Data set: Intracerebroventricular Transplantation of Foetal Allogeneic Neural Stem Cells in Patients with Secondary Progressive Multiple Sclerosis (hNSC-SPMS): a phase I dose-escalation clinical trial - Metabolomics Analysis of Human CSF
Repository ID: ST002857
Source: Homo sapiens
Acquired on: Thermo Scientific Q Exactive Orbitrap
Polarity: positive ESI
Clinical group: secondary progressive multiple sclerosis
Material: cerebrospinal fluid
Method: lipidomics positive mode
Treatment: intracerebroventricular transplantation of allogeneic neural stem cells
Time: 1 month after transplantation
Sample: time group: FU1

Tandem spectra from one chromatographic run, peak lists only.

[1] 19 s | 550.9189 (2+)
mz = np.array([500.090, 381.963, 292.958, 268.998, 246.951, 244.954, 186.996, 164.948, 162.951, 128.954, 111.337, 104.993, 82.946, 80.949])
i = np.array([4.4, 4.5, 7.4, 23.4, 37.9, 46.2, 64.5, 5.5, 7.9, 92.1, 4.4, 100.0, 45.5, 52.6])

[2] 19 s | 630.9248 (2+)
mz = np.array([292.960, 271.570, 268.998, 268.917, 244.954, 220.910, 191.041, 186.995, 162.951, 128.954, 104.993, 80.949])
i = np.array([5.5, 3.1, 40.4, 5.5, 100.0, 4.9, 5.8, 55.2, 11.3, 47.9, 67.1, 44.8])

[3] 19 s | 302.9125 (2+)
mz = np.array([191.041, 186.995, 128.954, 104.993, 80.949, 62.983])
i = np.array([4.2, 3.4, 54.5, 41.9, 100.0, 4.3])

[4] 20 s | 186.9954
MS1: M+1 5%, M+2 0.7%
mz = np.array([104.993])
i = np.array([100.0])

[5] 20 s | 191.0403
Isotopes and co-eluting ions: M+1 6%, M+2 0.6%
mz = np.array([191.040, 173.030, 167.056, 71.983, 62.983])
i = np.array([100.0, 15.2, 1.4, 0.5, 3.0])

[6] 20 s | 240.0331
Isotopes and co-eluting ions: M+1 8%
mz = np.array([158.030, 82.946, 80.949])
i = np.array([100.0, 4.8, 9.0])

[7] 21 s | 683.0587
mz = np.array([594.327, 568.664, 353.084, 295.024, 241.881, 191.078, 191.041, 135.004, 128.954, 80.949])
i = np.array([40.7, 46.9, 34.7, 72.1, 33.5, 37.0, 90.5, 30.5, 100.0, 49.3])

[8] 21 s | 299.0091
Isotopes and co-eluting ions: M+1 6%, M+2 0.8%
mz = np.array([135.003, 104.993])
i = np.array([100.0, 3.9])

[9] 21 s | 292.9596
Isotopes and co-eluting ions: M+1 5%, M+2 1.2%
mz = np.array([128.954])
i = np.array([100.0])

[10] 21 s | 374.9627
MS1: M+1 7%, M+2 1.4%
mz = np.array([128.954])
i = np.array([100.0])

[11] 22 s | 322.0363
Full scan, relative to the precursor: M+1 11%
mz = np.array([299.061, 246.157, 163.178, 158.030])
i = np.array([16.4, 3.7, 4.5, 100.0])

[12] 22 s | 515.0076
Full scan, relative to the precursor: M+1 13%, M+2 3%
mz = np.array([268.998, 186.995, 128.954, 104.993])
i = np.array([40.2, 100.0, 30.3, 93.8])

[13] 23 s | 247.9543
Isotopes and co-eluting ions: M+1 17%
mz = np.array([225.043, 105.996, 104.993, 82.946, 53.039])
i = np.array([16.7, 41.7, 78.1, 100.0, 7.9])

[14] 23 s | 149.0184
mz = np.array([77.324, 62.983, 59.586, 56.550, 50.329])
i = np.array([5.3, 100.0, 3.7, 3.4, 3.4])

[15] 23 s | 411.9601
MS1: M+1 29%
mz = np.array([128.953, 104.993, 82.946, 71.077, 59.063])
i = np.array([47.0, 100.0, 45.1, 25.6, 30.7])

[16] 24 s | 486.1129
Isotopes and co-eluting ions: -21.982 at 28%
mz = np.array([486.112, 393.133, 359.421, 206.756, 191.937, 128.953, 103.865, 81.063])
i = np.array([100.0, 29.8, 25.3, 23.3, 25.6, 63.5, 20.9, 21.1])

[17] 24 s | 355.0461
mz = np.array([308.142, 303.019, 285.010, 198.209, 191.077, 191.040, 128.954, 114.079, 91.058, 80.948, 69.990])
i = np.array([5.6, 6.0, 16.1, 4.9, 42.8, 100.0, 23.4, 5.5, 23.2, 7.4, 4.6])

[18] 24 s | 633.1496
mz = np.array([633.145, 529.895, 468.737, 453.452, 350.220, 311.857, 268.999, 253.794, 246.952, 244.954, 186.995, 128.954, 119.982, 104.993])
i = np.array([41.0, 18.3, 15.6, 15.2, 13.9, 15.5, 19.8, 15.2, 29.6, 20.5, 32.1, 100.0, 14.2, 39.5])

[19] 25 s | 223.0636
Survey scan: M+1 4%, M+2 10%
mz = np.array([223.064, 209.014, 207.032, 192.982, 104.993, 103.879, 91.058, 82.946, 80.949, 73.048])
i = np.array([100.0, 5.2, 14.9, 2.8, 5.9, 2.5, 8.1, 27.1, 35.4, 4.5])

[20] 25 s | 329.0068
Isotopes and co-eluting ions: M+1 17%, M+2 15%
mz = np.array([247.006, 186.996, 164.920, 128.954, 104.993, 82.946, 78.956])
i = np.array([12.5, 5.0, 3.0, 22.2, 100.0, 5.7, 8.7])

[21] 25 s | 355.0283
mz = np.array([327.400, 285.009, 191.077, 191.040, 170.942, 128.954, 91.058, 73.048])
i = np.array([12.8, 24.0, 62.8, 100.0, 12.0, 29.9, 50.4, 11.6])

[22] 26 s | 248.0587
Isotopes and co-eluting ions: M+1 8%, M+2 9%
mz = np.array([225.043, 216.176, 138.910, 105.996, 104.993, 82.945, 64.963, 54.028])
i = np.array([100.0, 14.4, 13.5, 23.2, 93.3, 32.4, 12.0, 11.8])

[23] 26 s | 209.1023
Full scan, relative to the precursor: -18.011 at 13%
mz = np.array([209.101, 167.055, 154.919, 149.045, 149.023, 135.081, 128.953, 71.069])
i = np.array([10.2, 100.0, 6.5, 9.6, 10.6, 32.2, 10.8, 6.2])

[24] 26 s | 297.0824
mz = np.array([283.031, 279.963, 192.212, 93.120, 91.129, 91.058, 84.993, 62.042])
i = np.array([100.0, 28.5, 29.5, 24.2, 28.5, 36.7, 25.0, 20.2])

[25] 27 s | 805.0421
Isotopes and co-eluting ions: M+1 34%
mz = np.array([776.052, 726.741, 726.331, 455.881, 390.988, 309.278, 272.159, 226.990, 186.995])
i = np.array([89.9, 82.3, 96.1, 86.8, 100.0, 79.6, 76.9, 81.9, 78.3])

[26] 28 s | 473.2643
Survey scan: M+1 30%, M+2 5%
mz = np.array([59.061])
i = np.array([100.0])

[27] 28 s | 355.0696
mz = np.array([355.067, 285.009, 226.911, 200.994, 191.077, 191.041, 176.095, 128.953, 105.080, 101.936, 91.058, 72.026])
i = np.array([20.6, 55.4, 16.5, 14.3, 19.7, 45.6, 19.0, 29.6, 13.3, 15.8, 100.0, 12.9])

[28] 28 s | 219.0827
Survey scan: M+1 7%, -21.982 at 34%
mz = np.array([219.082, 177.061, 159.051, 150.176, 120.136, 116.986, 75.014, 69.030, 62.983])
i = np.array([100.0, 33.8, 58.2, 19.9, 23.3, 22.2, 22.3, 20.4, 24.8])

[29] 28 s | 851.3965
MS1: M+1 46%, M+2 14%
mz = np.array([437.194])
i = np.array([100.0])

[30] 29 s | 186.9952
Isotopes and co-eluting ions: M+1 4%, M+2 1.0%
mz = np.array([104.993])
i = np.array([100.0])
